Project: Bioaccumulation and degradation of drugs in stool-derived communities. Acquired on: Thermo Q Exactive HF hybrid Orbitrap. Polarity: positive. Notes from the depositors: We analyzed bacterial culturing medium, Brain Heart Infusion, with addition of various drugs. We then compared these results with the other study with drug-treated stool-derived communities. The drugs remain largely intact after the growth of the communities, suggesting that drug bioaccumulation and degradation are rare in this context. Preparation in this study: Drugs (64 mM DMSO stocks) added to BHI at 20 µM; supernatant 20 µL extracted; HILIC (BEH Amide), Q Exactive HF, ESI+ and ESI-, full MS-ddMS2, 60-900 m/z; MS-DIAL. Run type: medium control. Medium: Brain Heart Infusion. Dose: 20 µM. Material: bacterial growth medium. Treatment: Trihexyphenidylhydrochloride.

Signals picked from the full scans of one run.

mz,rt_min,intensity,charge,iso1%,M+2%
168.1019,1.88,1.9e6,-,-,-
182.0812,1.88,1.2e6,-,-,-
126.0551,1.88,8.6e5,-,-,-
469.2658,1.88,6.7e5,-,-,-
198.1124,1.88,6.3e5,-,-,-
302.2478,1.88,5.8e5,-,-,-
413.2397,1.88,5.1e5,-,-,-
123.0919,1.88,4.9e5,-,-,-
267.1705,1.88,4.6e5,-,-,-
307.1440,1.88,4.5e5,-,-,-
329.0053,1.88,4.5e5,-,-,-
186.9809,1.88,4.2e5,-,-,-
317.1862,1.88,4.1e5,-,-,-
244.2020,1.88,3.7e5,-,-,-
171.1128,1.88,3.5e5,-,-,-
270.0948,1.88,3.3e5,-,-,-
86.0604,1.88,9.4e5,-,-,-
261.1235,1.88,8.1e5,-,-,-
220.1080,1.88,7.5e5,-,-,-
487.2762,1.88,5.4e5,-,-,-
100.1124,1.88,4.6e5,-,-,-
248.1128,1.88,3.5e5,-,-,-
249.1598,1.88,3.4e5,-,-,-
90.0553,1.89,3.5e6,-,-,-
264.1132,1.89,1.1e6,-,-,-
310.2126,1.89,7.6e5,-,-,-
293.1131,1.89,6.9e5,-,-,-
651.3710,1.89,4.4e5,-,-,-
129.0659,1.89,3.9e5,-,-,-
624.2462,1.89,3.2e5,-,-,-
176.0918,1.90,1.6e6,-,-,-
378.2392,1.90,9.8e5,1,21,-
489.3075,1.90,8.1e5,1,26,-
416.3232,1.90,8.0e5,-,-,-
457.3387,1.90,7.5e5,1,27,-
219.1127,1.90,6.4e5,-,-,-
252.1707,1.90,4.4e5,-,-,-
354.1660,1.90,4.4e5,-,-,-
275.1026,1.91,1.3e6,-,-,-
155.0815,1.91,1.2e6,-,-,-
271.1439,1.91,1.1e6,-,-,-
127.0868,1.91,9.7e5,-,-,-
347.1967,1.91,8.6e5,-,-,-
305.1497,1.91,7.9e5,-,-,-
399.2239,1.91,7.8e5,-,-,-
224.1282,1.91,5.7e5,-,-,-
324.1291,1.91,5.5e5,-,-,-
331.1978,1.91,5.0e5,-,-,-
328.1866,1.91,4.8e5,-,-,-
343.1290,1.91,4.7e5,-,-,-
212.1030,1.91,4.6e5,-,-,-
126.0775,1.91,4.1e5,-,-,-
150.0774,1.91,3.9e5,-,-,-
286.1553,1.91,3.8e5,-,-,-
325.1872,1.91,3.8e5,-,-,-
273.1599,1.91,4.9e6,1,17,-
505.2296,1.91,1.9e6,1,30,-
324.2030,1.91,1.8e6,1,16,-
237.1598,1.91,1.5e6,1,14,-
455.3229,1.91,8.4e5,1,29,-
140.1070,1.91,6.6e5,-,-,-
113.0711,1.91,6.3e5,-,-,-
382.1838,1.91,5.0e5,-,-,-
520.2403,1.91,4.9e5,-,-,-
372.2246,1.91,4.8e5,-,-,-
180.1131,1.91,4.6e5,-,-,-
503.2530,1.91,4.1e5,-,-,-
581.3658,1.91,4.1e5,-,-,-
136.0758,1.91,4.0e5,-,-,-
335.1714,1.91,3.7e5,-,-,-
256.1334,1.91,3.5e5,-,-,-
199.1806,1.91,3.2e5,-,-,-
232.1543,1.92,2.6e6,1,12,-
120.0809,1.92,2.2e6,-,-,-
169.2571,1.92,1.4e6,-,-,-
398.2401,1.92,9.2e5,-,-,-
542.2825,1.92,8.4e5,-,-,-
501.2714,1.92,7.2e5,-,-,-
66.1159,1.92,6.8e5,-,-,-
110.0603,1.92,6.3e5,-,-,-
196.1446,1.92,5.7e5,-,-,-
266.1863,1.92,5.6e5,-,-,-
590.2841,1.92,5.2e5,-,-,-
84.1263,1.92,5.0e5,-,-,-
586.3815,1.92,4.7e5,-,-,-
239.1501,1.92,4.3e5,-,-,-
103.0545,1.92,4.1e5,-,-,-
337.2236,1.92,3.8e5,-,-,-
269.1319,1.92,3.3e5,-,-,-
365.1821,1.93,4.0e6,1,18,-
130.0975,1.93,3.5e6,-,-,-
153.0408,1.93,2.0e6,-,-,-
134.0713,1.93,1.8e6,-,-,-
128.1071,1.93,1.8e6,-,-,-
507.2818,1.93,1.6e6,1,29,-
324.0641,1.93,1.2e6,-,-,-
202.1802,1.93,9.4e5,-,-,-
68.1300,1.93,9.0e5,-,-,-
275.1390,1.93,8.2e5,-,-,-
568.2980,1.93,6.8e5,1,34,-
312.1304,1.93,5.1e5,-,-,-
188.1394,1.93,5.0e5,-,-,-
372.2128,1.93,4.9e5,-,-,-
370.0698,1.93,4.4e5,-,-,-
225.1597,1.93,4.3e5,-,-,-
431.2654,1.93,3.8e5,-,-,-
234.1337,1.93,3.5e5,-,-,-
554.2135,1.93,3.2e5,-,-,-
222.1713,1.93,3.6e6,1,14,-
206.0846,1.93,1.7e6,-,-,-
203.0485,1.93,7.6e5,-,-,-
211.1077,1.93,6.5e5,-,-,-
141.0659,1.93,4.8e5,-,-,-
80.0210,1.93,3.4e5,-,-,-
138.0914,1.94,4.1e6,1,10,-
205.0642,1.94,1.8e6,-,-,-
270.1449,1.94,1.1e6,-,-,-
479.2616,1.94,1.1e6,1,21,-
479.2117,1.94,1.0e6,1,26,-
366.2020,1.94,8.6e5,-,-,-
329.0431,1.94,7.0e5,-,-,-
511.1488,1.94,5.7e5,-,-,-
322.1874,1.94,5.3e5,-,-,-
406.1973,1.94,5.0e5,-,-,-
330.1813,1.94,3.3e5,-,-,-
473.2763,1.95,4.2e6,1,27,-
544.2404,1.95,2.5e6,1,31,-
303.1703,1.95,2.5e6,1,14,-
190.1074,1.95,2.2e6,1,11,-
427.2188,1.95,2.0e6,1,28,-
60.0643,1.95,1.9e6,-,-,-
604.3344,1.95,1.5e6,1,32,-
221.1033,1.95,1.5e6,-,-,-
287.1714,1.95,1.1e6,-,-,-
295.1289,1.95,1.0e6,-,-,-
231.1338,1.95,1.0e6,-,-,-
223.1442,1.95,8.9e5,-,-,-
573.3038,1.95,7.3e5,-,-,-
146.1288,1.95,5.8e5,-,-,-
115.0868,1.95,5.6e5,-,-,-
641.3293,1.95,5.5e5,-,-,-
701.3867,1.95,5.0e5,-,-,-
228.1344,1.95,4.9e5,-,-,-
588.3753,1.95,4.3e5,-,-,-
339.1664,1.95,3.9e5,-,-,-
449.2005,1.95,3.8e5,-,-,-
216.1231,1.95,3.8e5,-,-,-
338.1823,1.95,3.7e5,-,-,-
188.0705,1.95,3.3e5,-,-,-
125.0711,1.95,4.4e6,1,7,-
262.0976,1.95,1.9e6,-,-,-
264.1343,1.95,1.6e6,1,20,-
242.1863,1.95,1.5e6,-,-,-
392.2545,1.95,1.4e6,1,35,-
475.2925,1.95,1.3e6,1,31,-
230.1863,1.95,6.9e5,-,-,-
245.1284,1.95,6.3e5,-,-,-
150.0661,1.95,5.1e5,-,-,-
574.2862,1.95,4.8e5,-,-,-
275.1600,1.95,4.4e5,-,-,-
259.1442,1.95,4.4e5,-,-,-
374.1825,1.95,4.1e5,-,-,-
342.1808,1.95,4.0e5,-,-,-
358.1976,1.95,3.9e5,-,-,-
265.1179,1.95,3.5e5,-,-,-
400.2560,1.95,3.4e5,-,-,-
302.1711,1.95,3.4e5,-,-,-
431.2134,1.95,3.4e5,-,-,-
586.3594,1.95,3.2e5,-,-,-
320.1715,1.95,3.2e5,-,-,-
203.1026,1.96,2.5e6,1,12,-
172.1080,1.96,2.2e6,-,-,-
239.1753,1.96,2.2e6,1,18,-
175.0866,1.96,2.1e6,-,-,-
151.0866,1.96,1.0e6,-,-,-
572.3657,1.96,8.2e5,1,27,-
283.1287,1.96,7.1e5,-,-,-
60.0580,1.96,6.8e5,-,-,-
318.2177,1.96,6.5e5,-,-,-
193.0972,1.96,6.0e5,-,-,-
114.0551,1.96,5.4e5,-,-,-
443.3231,1.96,5.3e5,-,-,-
259.1033,1.96,5.2e5,-,-,-
248.1394,1.96,5.0e5,-,-,-
428.2502,1.96,4.5e5,-,-,-
553.3787,1.96,4.4e5,-,-,-
257.1496,1.96,3.3e5,-,-,-
60.0643,1.97,2.1e6,-,-,-
211.1190,1.97,1.4e6,-,-,-
313.1546,1.97,1.3e6,1,26,-
184.0968,1.97,7.9e5,-,-,-
160.1332,1.97,6.1e5,-,-,-
390.1758,1.97,5.2e5,-,-,-
512.2872,1.97,5.0e5,1,43,-
84.0560,1.97,4.8e5,-,-,-
208.1556,1.97,4.8e5,-,-,-
75.0688,1.97,4.4e5,-,-,-
225.0846,1.97,3.3e5,-,-,-
117.1024,1.97,9.2e5,-,-,-
177.1386,1.97,5.9e5,-,-,-
566.2719,1.97,3.5e5,-,-,-
119.0898,1.97,3.4e5,-,-,-
366.2367,1.97,3.4e5,-,-,-
285.1345,1.98,4.6e6,-,-,-
402.3075,1.98,2.0e6,1,23,-
109.0762,1.98,1.6e6,-,-,-
138.1026,1.98,8.8e5,-,-,-
298.1146,1.98,8.8e5,-,-,-
147.0552,1.98,8.6e5,-,-,-
378.2282,1.98,4.3e5,-,-,-
246.1334,1.98,4.2e5,-,-,-
148.1080,1.98,3.7e5,-,-,-
184.0830,1.98,3.3e5,-,-,-
218.0923,1.98,3.3e5,-,-,-
169.0971,1.99,4.5e6,1,11,-
131.0947,1.99,2.9e6,1,7,-
594.3971,1.99,1.9e6,1,27,-
303.1339,1.99,1.4e6,-,-,-
299.1965,1.99,1.3e6,-,-,-
110.0714,1.99,9.8e5,-,-,-
473.3446,1.99,9.6e5,1,27,-
213.1597,1.99,6.0e5,-,-,-
273.1323,1.99,5.9e5,-,-,-
231.1450,1.99,4.2e5,-,-,-
137.1413,1.99,3.6e5,-,-,-
184.1445,1.99,3.6e5,-,-,-
212.0739,1.99,3.5e5,-,-,-
219.1241,1.99,3.4e5,-,-,-
252.1473,2.00,3.1e6,-,-,-
62.7868,2.00,3.0e6,-,-,-
62.7879,2.00,2.2e6,-,-,-
200.0917,2.00,2.0e6,-,-,-
169.0607,2.00,1.8e6,-,-,-
552.3756,2.00,1.2e6,-,-,-
351.0749,2.00,8.7e5,-,-,-
291.1162,2.00,4.9e5,-,-,-
223.1552,2.00,4.7e5,-,-,-
413.2030,2.00,4.2e5,-,-,-
279.1593,2.00,4.1e5,-,-,-
271.1440,2.00,4.0e5,-,-,-
189.1022,2.00,3.8e5,-,-,-
63.0377,2.00,3.7e5,-,-,-
286.1550,2.00,3.6e5,-,-,-
760.4238,2.00,3.5e5,-,-,-
255.1161,2.00,3.3e5,-,-,-
264.1706,2.00,2.8e6,1,14,-
441.3071,2.00,2.3e6,1,25,-
231.1127,2.00,2.2e6,-,-,-
370.2084,2.00,1.9e6,1,21,-
186.0872,2.00,1.6e6,-,-,-
518.2585,2.00,1.5e6,1,25,-
625.3665,2.00,1.4e6,1,62,-
333.1806,2.00,1.2e6,1,20,-
273.1598,2.00,1.2e6,-,-,-
100.0508,2.00,1.1e6,-,-,-
215.0484,2.00,1.1e6,-,-,-
99.0556,2.00,1.0e6,-,-,-
252.1695,2.00,9.5e5,-,-,-
241.1544,2.00,7.9e5,-,-,-
534.2323,2.00,6.1e5,-,-,-
358.1866,2.00,5.7e5,-,-,-
839.5220,2.00,5.2e5,-,-,-
541.3345,2.00,4.3e5,-,-,-
280.9955,2.00,4.1e5,-,-,-
124.0699,2.00,4.1e5,-,-,-
301.1659,2.00,4.0e5,-,-,-
81.0451,2.00,3.6e5,-,-,-
155.0451,2.00,3.5e5,-,-,-
643.3811,2.00,3.4e5,-,-,-
540.3141,2.00,3.3e5,-,-,-
352.1650,2.00,3.2e5,-,-,-
247.1189,2.01,1.7e6,-,-,-
196.0968,2.01,1.2e6,-,-,-
221.0919,2.01,8.7e5,-,-,-
588.4333,2.01,8.1e5,-,-,-
144.1019,2.01,7.0e5,-,-,-
128.0707,2.01,6.3e5,-,-,-
871.4923,2.01,6.2e5,-,-,-
198.1601,2.01,6.0e5,-,-,-
429.3070,2.01,6.0e5,-,-,-
124.0671,2.01,5.6e5,-,-,-
116.1436,2.01,5.5e5,-,-,-
572.3442,2.01,5.0e5,-,-,-
390.2232,2.01,4.7e5,-,-,-
550.1957,2.01,4.1e5,-,-,-
282.1336,2.01,3.8e5,-,-,-
215.1026,2.01,3.7e5,-,-,-
837.5075,2.01,3.4e5,-,-,-
199.1188,2.01,3.3e5,-,-,-
314.1473,2.01,3.2e5,-,-,-
139.0866,2.02,4.8e6,-,-,-
740.4553,2.02,3.9e6,1,40,10
627.3172,2.02,1.4e6,1,34,-
362.1934,2.02,1.3e6,-,-,-
210.1124,2.02,1.2e6,-,-,-
671.4127,2.02,8.3e5,1,43,-
554.3296,2.02,8.1e5,1,46,-
310.1871,2.02,7.3e5,-,-,-
607.3198,2.02,7.2e5,-,-,-
134.1176,2.02,5.8e5,-,-,-
217.1294,2.02,5.6e5,-,-,-
116.1072,2.02,5.0e5,-,-,-
285.1240,2.02,4.2e5,-,-,-
223.0937,2.02,4.3e6,-,-,-
419.2149,2.02,2.9e6,1,22,-
200.1029,2.02,2.9e6,1,11,-
239.1389,2.02,1.4e6,-,-,-
221.1283,2.02,7.1e5,-,-,-
120.0657,2.02,6.0e5,-,-,-
366.2247,2.02,5.7e5,-,-,-
165.1134,2.02,5.5e5,-,-,-
283.1651,2.02,4.0e5,-,-,-
678.3965,2.02,3.7e5,-,-,-
453.2822,2.02,3.6e5,-,-,-
612.3501,2.02,3.5e5,-,-,-
489.3647,2.03,4.0e6,1,30,-
113.0541,2.03,2.3e6,-,-,-
61.2958,2.03,1.9e6,-,-,-
61.2968,2.03,1.3e6,-,-,-
328.1656,2.03,1.3e6,1,18,-
163.1230,2.03,1.3e6,-,-,-
374.1710,2.03,1.2e6,1,23,-
127.0867,2.03,9.8e5,-,-,-
345.1106,2.03,6.5e5,-,-,-
692.3974,2.03,5.8e5,-,-,-
717.4550,2.03,5.8e5,1,32,-
113.0477,2.03,5.2e5,-,-,-
152.0706,2.03,4.1e5,-,-,-
216.0979,2.04,3.1e6,1,7,-
303.2390,2.04,2.6e6,1,20,-
246.1833,2.04,1.2e6,-,-,-
327.2389,2.04,9.7e5,-,-,-
531.3288,2.04,8.4e5,-,-,-
561.3131,2.04,8.4e5,1,30,-
644.4133,2.04,8.1e5,1,29,-
287.1422,2.04,7.6e5,-,-,-
445.7461,2.04,7.5e5,-,-,-
199.0713,2.04,6.7e5,-,-,-
322.7098,2.04,6.1e5,-,-,-
267.1689,2.04,6.0e5,-,-,-
259.1289,2.04,5.7e5,-,-,-
240.1016,2.04,5.3e5,-,-,-
137.0710,2.04,4.8e5,-,-,-
400.2916,2.04,4.4e5,-,-,-
754.4598,2.04,3.6e5,-,-,-
118.3171,2.04,3.3e5,-,-,-
509.3334,2.04,3.2e5,-,-,-
452.2504,2.04,1.9e6,1,24,-
228.1706,2.04,1.5e6,-,-,-
540.3756,2.04,1.0e6,1,38,-
166.1339,2.04,7.0e5,-,-,-
332.2079,2.04,6.0e5,-,-,-
244.0968,2.04,4.9e5,-,-,-
251.1140,2.04,3.9e5,-,-,-
434.2764,2.04,3.8e5,-,-,-
98.8298,2.04,3.6e5,-,-,-
378.2388,2.05,3.3e6,1,24,-
496.3233,2.05,9.6e5,1,23,-
401.2760,2.05,9.5e5,1,26,-
348.1555,2.05,8.4e5,-,-,-
303.1339,2.05,7.3e5,-,-,-
126.0775,2.05,6.6e5,-,-,-
523.3604,2.05,5.9e5,-,-,-
436.2914,2.05,4.2e5,-,-,-
417.2495,2.05,3.6e5,-,-,-
445.2445,2.06,1.3e6,-,-,-
249.0904,2.06,1.2e6,-,-,-
225.1597,2.06,4.0e5,-,-,-
208.1080,2.06,3.4e5,-,-,-
194.0924,2.06,4.4e6,1,11,-
131.1179,2.06,2.0e6,1,9,-
498.3287,2.06,1.7e6,1,26,-
228.0978,2.06,7.1e5,1,26,-
101.0712,2.06,7.0e5,-,-,-
392.1814,2.06,6.9e5,-,-,-
324.1453,2.06,5.0e5,-,-,-
157.0972,2.06,4.9e5,-,-,-
678.4183,2.06,4.7e5,-,-,-
684.3719,2.06,4.6e5,-,-,-
316.1867,2.06,4.1e5,-,-,-
435.2604,2.06,3.8e5,-,-,-
429.2346,2.06,3.6e5,-,-,-
140.0706,2.07,3.0e6,-,-,-
268.1292,2.07,2.2e6,1,12,-
155.1179,2.07,1.3e6,-,-,-
232.1183,2.07,1.2e6,1,13,-
151.0866,2.07,1.1e6,-,-,-
158.0812,2.07,6.6e5,-,-,-
233.0590,2.07,6.2e5,-,-,-
126.0663,2.07,4.2e5,-,-,-
240.1231,2.07,3.6e5,-,-,-
352.1658,2.07,3.3e5,-,-,-
171.1128,2.08,3.4e6,-,-,-
113.0712,2.08,1.8e6,-,-,-
174.1237,2.08,1.5e6,-,-,-
282.1924,2.08,1.3e6,-,-,-
239.0849,2.08,1.2e6,-,-,-
238.1186,2.08,1.0e6,-,-,-
415.2916,2.08,8.3e5,1,29,-
532.3133,2.08,7.5e5,-,-,-
